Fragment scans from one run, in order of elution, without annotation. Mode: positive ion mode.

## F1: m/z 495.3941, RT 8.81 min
Peak	Mass	RA
1	98.9833	100
2	267.1723	16
3	269.0268	5
4	364.1899	5
5	435.2177	4
6	435.3582	12
7	436.3744	5
8	457.3467	6
9	493.5512	5

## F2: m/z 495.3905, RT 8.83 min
Peak	Mass	RA
1	87.0442	4
2	98.9832	100
3	125.1395	4
4	154.9185	8
5	267.1722	27
6	435.3623	16
7	436.3658	9
8	437.1230	6
9	457.3510	11
10	458.3541	6

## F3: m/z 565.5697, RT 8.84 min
Peak	Mass	RA
1	133.0722	7
2	175.1334	13
3	180.0697	6
4	282.2798	51
5	283.2638	6
6	283.2870	7
7	299.3072	7
8	310.3090	30
9	362.2656	7
10	565.5704	100

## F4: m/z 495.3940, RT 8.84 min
Peak	Mass	RA
1	83.0842	5
2	98.9836	100
3	203.1332	7
4	267.1722	26
5	283.1739	7
6	435.3548	12
7	436.3578	11
8	436.3917	7
9	437.3719	6
10	457.3537	12

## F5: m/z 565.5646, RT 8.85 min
Peak	Mass	RA
1	117.0897	13
2	281.2984	11
3	282.2767	61
4	283.2744	20
5	299.3007	12
6	309.3226	18
7	310.3123	52
8	327.3378	16
9	563.3809	11
10	565.5690	100

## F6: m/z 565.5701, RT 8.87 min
Peak	Mass	RA
1	281.2896	8
2	282.2797	79
3	283.2858	11
4	299.3088	15
5	309.3275	10
6	310.3096	55
7	311.3117	10
8	327.3332	10
9	562.3572	7
10	565.5640	100

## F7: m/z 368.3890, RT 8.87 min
Peak	Mass	RA
1	87.0518	15
2	175.1464	9
3	199.9710	6
4	214.2516	11
5	229.1920	5
6	299.0601	6
7	314.3060	6
8	349.3106	7
9	366.3767	5
10	368.3849	100

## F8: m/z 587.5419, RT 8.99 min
Peak	Mass	RA
1	175.1278	37
2	266.2843	39
3	334.2443	51
4	548.5455	100
5	549.5737	36
6	558.0241	45
7	566.5411	87
8	567.5547	54
9	568.5492	36
10	585.4034	83

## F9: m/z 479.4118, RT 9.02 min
Peak	Mass	RA
1	95.0882	4
2	98.9840	100
3	161.1316	6
4	179.1439	7
5	267.1758	10
6	310.3116	4
7	435.3620	11

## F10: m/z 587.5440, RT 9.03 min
Peak	Mass	RA
1	267.2818	16
2	283.2592	17
3	285.2953	15
4	363.1725	15
5	548.5336	15
6	549.5370	15
7	550.5433	17
8	566.5433	31
9	585.4507	19
10	587.5505	100

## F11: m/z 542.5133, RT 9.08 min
Peak	Mass	RA
1	87.0427	23
2	109.1021	11
3	252.2778	12
4	256.2641	14
5	270.2779	32
6	284.2957	20
7	506.4952	12
8	524.5034	58
9	525.5025	25
10	542.5194	100

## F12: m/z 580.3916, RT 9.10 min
Peak	Mass	RA
1	87.0458	30
2	133.0863	18
3	227.8016	14
4	255.2323	27
5	313.2822	14
6	389.2610	14
7	564.5422	29
8	577.4811	29
9	578.4412	19
10	580.3993	100

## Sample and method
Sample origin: Homo sapiens
Mass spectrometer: maXis
Study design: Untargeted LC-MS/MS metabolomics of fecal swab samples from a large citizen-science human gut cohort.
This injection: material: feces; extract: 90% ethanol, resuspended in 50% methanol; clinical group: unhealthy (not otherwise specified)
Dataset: AmericanGut3K dataset
